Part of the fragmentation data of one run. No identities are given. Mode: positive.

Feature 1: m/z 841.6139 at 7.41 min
mz,intensity
136.075,999
129.101,932
120.081,904
794.403,485
183.148,422
157.133,366
221.128,333
242.148,330
326.169,330
454.226,313
244.093,308
315.129,289
110.071,284
284.197,267
428.212,248
204.135,235
211.144,231
229.117,220
213.158,215
240.134,213
185.163,210
130.105,205
215.137,197
185.129,196
314.115,191
313.186,186
355.231,183
201.123,179
137.079,177
616.172,177
143.118,177
217.061,177
133.059,173
171.113,171
343.197,171
631.333,169

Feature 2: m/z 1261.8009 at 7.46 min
mz,intensity
204.133,999
326.170,987
794.399,724
129.104,691
314.116,670
454.229,596
1020.567,462
1091.606,451
315.126,441
631.338,439
120.080,428
907.484,407
244.092,402
429.176,390
428.210,371
741.322,368
136.076,365
242.148,316
313.186,313
908.492,313
1021.577,299
211.143,297
795.410,296
1092.605,292
286.122,276
284.196,273
183.148,267
298.209,257
455.232,256
525.264,250
670.287,249
185.127,246
316.129,237
327.175,231
427.199,223
242.186,218

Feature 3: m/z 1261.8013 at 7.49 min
mz,intensity
326.172,999
120.079,577
314.116,555
794.401,501
454.228,458
204.133,445
907.487,399
1091.602,371
1020.561,362
315.127,312
741.322,305
632.341,270
183.150,268
129.101,254
795.402,243
429.179,232
908.488,228
631.339,225
317.218,221
1092.608,219
388.255,212
136.075,209
286.124,209
244.093,204
217.064,189
455.231,188
284.192,183
242.148,182
427.199,178
525.268,174
628.281,174
221.128,170
557.242,163
298.210,162
407.154,160
137.077,154

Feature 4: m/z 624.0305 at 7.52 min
mz,intensity
622.029,999
540.005,114
477.988,46
558.015,41

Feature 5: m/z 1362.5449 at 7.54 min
mz,intensity
484.250,999
302.080,613
415.164,539
320.090,460
433.175,370
562.217,363
644.281,345
761.313,310
485.253,239
120.080,217
772.339,216
284.070,209
416.166,193
645.285,179
272.172,165
563.220,136
587.257,132
258.108,132
690.272,128
311.132,128
874.397,117
773.345,113
762.312,107
434.175,105
321.094,103
173.127,100
233.058,99
261.158,94
292.093,94
240.097,93
303.084,91
329.144,86
276.134,83
405.179,78
185.127,75
129.102,72

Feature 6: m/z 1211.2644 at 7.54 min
mz,intensity
484.250,999
302.079,980
415.164,759
320.091,656
433.174,612
644.280,555
562.216,399
772.337,382
120.080,329
761.311,297
284.069,285
240.097,279
485.253,241
272.170,223
258.106,216
284.198,180
587.258,177
645.282,174
416.166,171
332.195,163
303.082,160
919.406,160
405.179,153
185.128,151
129.102,150
173.127,141
313.187,139
321.096,136
387.172,136
243.135,135
136.075,126
146.027,126
101.070,122
417.194,121
434.174,120
311.133,118

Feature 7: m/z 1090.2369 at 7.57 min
mz,intensity
302.080,999
484.249,781
644.281,693
120.080,659
415.162,619
320.091,605
284.070,426
433.172,389
258.107,345
772.338,311
562.218,306
272.171,273
645.283,273
136.075,263
240.097,248
173.128,237
587.258,221
185.128,218
129.102,203
235.107,200
146.027,192
303.081,192
201.122,188
329.144,186
311.135,178
919.410,178
129.065,172
243.133,157
215.139,156
761.310,152
284.196,149
773.339,149
171.113,147
352.160,147
274.085,143
391.160,143

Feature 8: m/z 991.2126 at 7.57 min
mz,intensity
302.080,999
120.080,959
644.280,802
484.250,760
136.075,471
415.164,428
320.090,408
240.096,375
129.102,368
284.069,357
772.339,356
433.173,311
258.107,300
235.108,265
185.128,265
215.138,244
276.135,241
645.286,233
485.251,232
587.261,227
110.073,226
173.128,223
562.218,222
146.027,222
201.122,220
157.133,216
243.134,203
272.171,199
919.412,184
200.103,183
464.123,180
405.178,171
761.315,169
387.172,168
256.164,162
311.134,156

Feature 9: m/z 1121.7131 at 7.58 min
mz,intensity
129.101,999
315.129,786
326.172,735
415.170,589
525.260,566
136.074,542
794.399,535
320.091,518
355.233,518
211.143,516
120.081,491
302.079,462
204.137,409
276.133,378
183.148,355
185.128,351
173.128,336
433.168,332
221.129,328
119.046,326
907.487,326
644.275,312
1021.564,311
467.131,303
314.187,301
485.247,299
159.091,297
429.178,295
557.234,295
465.127,291
911.472,291
317.216,290
217.064,288
230.110,286
200.103,282
484.256,282

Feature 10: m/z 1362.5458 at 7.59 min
mz,intensity
484.251,999
302.080,722
415.164,568
433.174,491
320.090,468
644.280,408
562.217,357
485.254,255
761.311,255
272.170,194
772.338,188
645.281,186
284.069,184
120.080,163
416.166,151
587.258,123
303.082,119
233.058,111
563.216,110
387.172,108
919.405,106
243.133,103
258.107,100
261.159,97
292.095,91
762.316,90
136.075,84
284.195,82
201.123,78
434.177,78
690.277,76
173.128,75
276.131,75
311.136,73
185.128,73
240.097,73

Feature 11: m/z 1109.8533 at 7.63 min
mz,intensity
136.076,999
129.102,955
110.070,940
226.116,432
120.080,390
288.131,320
155.082,315
159.094,311
171.113,294
257.123,284
217.128,273
137.080,269
174.057,267
488.228,250
187.077,248
244.128,248
570.281,248
398.206,245
249.164,243
433.212,241
786.369,241
204.085,237
444.210,235
244.091,233
748.384,231
385.227,229
258.113,224
121.082,222
468.250,222
351.169,220
410.204,220
103.054,218
263.105,218
314.146,218
613.270,218
274.105,216

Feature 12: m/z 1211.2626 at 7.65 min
mz,intensity
302.080,999
484.249,942
415.165,857
644.279,737
320.091,647
120.081,590
433.173,556
284.069,445
562.216,389
761.312,334
185.127,308
272.170,308
772.336,282
485.253,263
405.176,258
284.198,258
173.129,229
919.405,224
416.168,220
387.169,217
136.074,209
258.109,209
240.098,197
129.064,196
146.026,191
274.084,188
645.284,187
235.106,185
129.102,182
329.145,180
371.190,178
243.132,178
587.258,177
303.084,171
332.193,168
762.315,168

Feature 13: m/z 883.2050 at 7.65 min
mz,intensity
129.102,999
120.080,948
136.076,390
216.097,308
186.123,303
716.439,262
259.106,247
215.139,244
187.143,232
237.137,222
240.136,221
159.090,220
173.128,218
207.110,209
185.129,208
200.140,203
226.115,203
102.056,196
110.071,193
197.130,191
243.139,185
121.083,184
159.072,183
823.507,182
198.088,175
242.148,172
356.146,171
840.393,169
185.164,168
157.096,165
772.984,161
187.073,160
573.874,158
199.070,156
171.074,154
318.142,154

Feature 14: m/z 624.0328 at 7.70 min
mz,intensity
622.029,999
540.006,141
477.988,54
558.015,45

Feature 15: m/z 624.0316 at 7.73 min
mz,intensity
622.029,999
540.005,123
477.988,50

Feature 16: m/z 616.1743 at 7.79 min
mz,intensity
616.174,999
557.161,440
558.163,196
614.177,100
555.169,81
556.167,41
539.997,36
559.165,36
601.159,28
543.141,26
235.057,25
437.295,25
437.197,25
606.842,25
286.814,23
387.114,23
184.969,23
211.061,23
312.094,22
601.970,21
136.074,21
173.962,21
273.129,20
406.788,20
418.192,20
506.837,20
553.290,20
191.031,20
584.743,20
162.038,19
254.021,19
208.863,19
246.921,19
393.969,19
534.208,19
313.198,19

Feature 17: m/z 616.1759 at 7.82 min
mz,intensity
616.175,999
557.160,514
558.164,165
614.176,121
498.147,96
555.163,69
559.168,50
543.138,48
499.150,37
129.098,35
455.988,34
556.176,32
405.346,30
404.390,30
558.026,28
334.166,27
437.195,27
120.098,27
193.072,27
403.228,26
489.328,26
127.985,26
614.223,26
360.260,26
349.725,25
295.959,24
360.882,24
136.071,24
165.129,24
352.959,24
500.271,24
370.128,24
567.051,24
470.132,23
500.142,23
436.955,23

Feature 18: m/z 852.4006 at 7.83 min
mz,intensity
437.192,999
438.196,380
120.080,180
129.102,99
136.076,98
439.196,82
155.081,61
159.090,54
104.051,49
240.133,46
173.125,42

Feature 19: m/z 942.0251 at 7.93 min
mz,intensity
120.081,999
129.102,801
216.098,584
823.512,494
183.111,406
159.091,367
136.075,361
242.146,342
716.445,323
171.076,291
104.051,290
185.131,279
173.127,273
181.060,270
186.091,269
716.940,264
121.083,254
198.086,249
110.070,247
233.060,241
240.141,220
299.171,219
284.135,214
267.149,208
386.197,205
255.100,204
215.138,203
277.121,203
399.215,199
824.021,197
824.506,196
201.121,194
342.679,192
630.413,192
670.382,190
200.139,186

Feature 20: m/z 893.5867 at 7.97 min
mz,intensity
120.080,999
129.100,613
216.097,567
159.093,453
171.114,371
228.131,371
136.077,340
240.132,340
215.138,288
211.144,252
741.419,247
104.052,233
231.114,233
226.078,231
243.135,229
197.125,228
183.110,219
187.140,212
173.094,206
173.130,190
229.116,188
244.091,187
355.163,183
169.094,180
228.175,180
238.121,180
743.335,178
155.079,176
185.125,174
195.072,174
245.085,174
496.286,174
356.230,172
387.188,172
141.065,171
261.154,171

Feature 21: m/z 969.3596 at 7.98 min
mz,intensity
120.081,999
136.075,672
129.102,601
129.065,410
173.130,400
110.070,378
477.732,318
510.245,310
132.082,298
245.127,298
272.176,289
388.151,279
233.164,274
429.198,264
242.187,262
307.156,260
486.193,260
214.117,255
226.121,255
160.108,247
283.143,245
294.115,245
314.201,245
203.118,238
215.140,238
141.101,233
249.117,228
215.098,223
230.114,223
396.192,223
576.290,223
921.917,223
187.069,221
497.314,221
827.404,221
449.256,218

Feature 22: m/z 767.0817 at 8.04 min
mz,intensity
136.073,999
129.102,866
120.080,654
110.070,343
622.025,323
174.064,295
132.079,293
265.121,293
254.159,268
344.134,268
311.177,265
237.130,263
243.126,260
169.135,250
399.214,248
201.119,243
231.132,240
213.076,235
137.075,225
528.833,225
511.187,218
532.620,218
233.143,215
311.132,215
171.122,210
258.139,210
327.138,210
250.124,205
421.736,203
103.054,200
372.234,200
481.733,198
129.069,195
213.032,195
302.183,195
378.179,195

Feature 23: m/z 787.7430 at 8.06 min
mz,intensity
129.101,999
120.080,960
195.111,369
216.097,354
240.133,331
187.143,320
226.120,304
157.097,294
201.122,283
205.063,270
208.108,258
228.132,240
159.090,235
205.102,224
175.119,221
197.132,219
102.054,217
384.220,214
110.071,209
171.111,203
185.162,202
130.045,186
391.167,184
277.118,181
289.120,177
716.453,177
773.983,174
356.145,172
119.049,168
129.067,168
187.102,168
521.726,168
564.274,168
580.353,168
141.067,167
169.131,167

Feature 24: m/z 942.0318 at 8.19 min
mz,intensity
120.080,999
129.102,552
216.099,366
173.128,363
136.075,334
356.140,302
716.947,279
213.086,241
187.070,234
716.441,233
242.147,222
201.121,220
889.546,219
824.012,217
159.087,212
102.055,210
103.057,205
121.084,197
391.159,192
259.101,190
341.220,178
157.094,176
199.177,173
823.502,170
231.106,166
477.232,165
171.078,163
177.100,160
773.476,156
217.101,155
717.446,154
467.265,152
169.139,150
258.143,148
364.152,148
840.377,148

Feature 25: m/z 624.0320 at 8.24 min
mz,intensity
622.029,999
540.005,140
477.988,55
558.015,43

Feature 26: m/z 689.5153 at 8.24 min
mz,intensity
689.516,999
540.002,239
602.016,231
120.081,164
386.759,137
224.101,122
364.126,113
459.863,113
294.176,111
622.027,105
90.038,100
84.946,98
242.144,98
285.138,97
618.666,97
349.929,96
406.752,96
141.062,94
240.134,94
352.182,94
639.867,94
324.807,93
171.077,92
230.059,92
373.951,92
167.089,90
258.160,90
271.168,90
390.831,90
592.270,90
181.094,89
182.099,89
333.044,89
634.879,89
284.121,87
537.742,87

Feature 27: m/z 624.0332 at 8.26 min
mz,intensity
622.029,999
540.005,120
477.988,61
558.015,45

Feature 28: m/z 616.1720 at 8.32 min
mz,intensity
616.179,999
557.160,223
558.166,169
559.167,130
614.179,120
156.064,119
511.587,112
349.959,107
555.169,107
204.147,99
261.100,98
277.961,98
556.188,96
434.221,92
370.239,91
187.130,90
389.198,90
268.986,87
155.102,84
184.049,80
300.853,80
409.937,80
477.989,80
558.004,80
303.128,79
356.013,79
473.196,79
393.973,78
432.842,78
474.804,78
489.372,78
523.793,78
449.391,76
452.430,76
97.013,75
136.065,75

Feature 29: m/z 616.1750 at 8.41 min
mz,intensity
616.174,999
557.165,261
558.161,258
342.293,110
312.048,100
477.991,95
196.147,81
365.854,81
459.297,81
328.969,80
294.982,78
415.688,77
302.810,76
297.126,74
499.836,72
218.166,71
283.010,71
541.020,71
375.806,70
510.145,70
598.153,69
330.814,68
457.988,68
543.150,68
158.963,66
299.722,65
479.524,65
557.098,65
601.186,65
104.109,64
159.088,64
352.832,64
387.189,64
419.995,63
600.163,63
281.044,62

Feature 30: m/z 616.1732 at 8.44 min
mz,intensity
616.172,999
557.161,293
366.802,160
540.006,146
558.020,136
614.166,132
137.059,127
120.085,119
474.522,117
554.366,111
350.770,109
387.474,109
220.938,107
397.156,106
455.197,106
307.853,101
540.128,101
180.119,99
321.131,98
337.194,98
449.850,98
283.021,96
373.962,96
478.067,96
421.185,94
429.821,94
362.194,93
423.158,93
559.167,93
176.959,91
268.002,91
305.973,91
352.160,91
447.501,91
117.089,89
558.163,89

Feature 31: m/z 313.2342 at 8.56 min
mz,intensity
313.234,999
177.001,120
215.015,93
154.862,90
116.960,88
152.031,88
164.818,88
229.101,84
273.146,84
292.882,84
274.023,82
158.988,81
237.094,81
268.878,81
248.871,74
215.952,73
254.132,71
266.894,70
276.963,70
136.069,69
148.079,69
151.986,69
178.971,69
213.119,69
159.026,67
175.979,67
114.954,66
185.015,65
193.047,65
149.021,63
310.891,63
190.885,62
232.008,62
177.896,61
200.829,59
251.002,59

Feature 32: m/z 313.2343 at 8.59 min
mz,intensity
313.234,999
225.057,102
96.961,86
236.211,82
155.050,80
158.991,80
185.863,79
181.054,77
199.115,77
233.849,76
133.974,75
158.930,75
193.097,74
248.921,72
276.824,71
124.108,67
142.065,67
165.017,67
101.948,66
222.999,65
116.971,64
118.963,62
165.094,62
187.108,61
131.934,60
132.996,60
151.964,60
231.853,60
270.076,59
187.024,57
115.960,56
208.120,56
236.877,56
240.917,56
160.924,55
271.175,55

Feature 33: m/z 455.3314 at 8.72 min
mz,intensity
455.333,999
313.273,122
314.279,73
119.087,39
282.275,38
135.114,35
296.068,35
367.105,34
430.220,34
173.980,33
112.059,31
117.985,31
189.996,31
173.025,31
198.117,29
220.961,29
231.052,29
394.399,29
289.845,29
412.254,28
155.005,28
313.142,28
95.085,27
140.986,27
183.117,27
308.233,27
328.940,27
139.011,27
215.047,27
142.029,26
169.011,26
184.821,26
222.230,26
273.957,26
313.195,26
323.890,26

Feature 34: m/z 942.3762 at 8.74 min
mz,intensity
120.080,999
129.103,902
187.070,531
136.074,429
185.162,381
823.502,378
477.239,376
157.097,371
244.094,371
277.122,355
199.072,335
773.490,330
364.151,325
533.339,321
216.091,318
273.161,314
101.069,302
716.936,302
159.083,300
346.139,295
825.429,291
243.144,288
387.207,284
187.143,275
240.133,272
207.107,270
772.984,270
440.214,268
573.866,268
574.879,268
354.177,261
939.550,261
130.102,258
201.120,254
630.936,251
259.101,249

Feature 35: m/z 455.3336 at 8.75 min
mz,intensity
455.334,999
313.272,278
314.277,92
232.880,59
262.931,57
339.749,56
289.950,52
124.020,50
139.077,50
142.912,50
357.026,49
385.680,49
413.264,49
147.895,47
254.040,47
384.915,47
158.965,46
162.919,46
206.091,46
329.156,46
432.168,46
116.973,45
343.780,45
281.140,44
291.849,44
126.045,43
266.089,43
341.877,43
269.084,43
282.278,43
191.944,42
109.114,41
173.111,41
226.084,41
157.037,40
199.081,40

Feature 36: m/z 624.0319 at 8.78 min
mz,intensity
622.029,999
540.005,134
477.988,51

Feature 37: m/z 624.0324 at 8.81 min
mz,intensity
622.028,999
540.005,116
477.988,53

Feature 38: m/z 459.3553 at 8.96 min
mz,intensity
459.351,999
457.342,111
136.959,101
417.242,99
294.241,97
242.122,96
186.872,95
290.302,90
344.909,90
418.231,89
339.287,84
124.931,82
133.087,82
311.070,82
241.143,81
364.801,78
385.173,78
456.358,76
102.946,74
295.135,74
356.793,74
371.897,74
197.117,73
202.051,70
266.790,70
311.186,70
192.912,69
307.114,69
341.165,69
414.129,69
200.996,67
209.168,67
373.136,67
419.124,67
139.018,66
299.825,66

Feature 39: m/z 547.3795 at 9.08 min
mz,intensity
547.379,999
104.107,121
486.275,114
459.255,94
192.992,92
394.470,92
368.833,87
260.140,86
184.075,84
241.970,82
244.824,82
476.212,81
242.936,80
307.173,80
481.860,80
370.690,79
129.028,76
441.214,76
364.812,75
409.297,75
152.061,74
389.127,74
494.010,73
477.324,71
218.042,68
248.956,68
381.740,68
293.209,67
370.017,67
485.322,67
529.258,67
165.083,66
236.923,66
275.193,66
428.087,66
121.097,65

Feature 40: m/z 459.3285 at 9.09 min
mz,intensity
459.328,999
293.818,61
271.142,55
133.069,50
215.785,50
113.059,50
213.052,50
270.906,49
308.820,49
440.881,49
335.224,48
146.942,47
311.224,47
426.292,47
311.312,46
210.043,45
376.978,44
275.143,43
354.869,43
136.928,42
325.180,42
205.125,42
252.263,42
309.302,42
319.193,42
326.044,42
329.153,42
176.991,41
255.046,41
448.851,41
232.071,40
274.945,40
375.836,40
253.872,39
292.296,39
355.742,39

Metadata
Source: Homo sapiens
Instrument: maXis
Study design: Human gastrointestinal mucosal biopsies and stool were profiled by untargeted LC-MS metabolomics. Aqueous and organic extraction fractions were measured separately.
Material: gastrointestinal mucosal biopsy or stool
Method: aqueous extract, maXis
Title: Human dataset
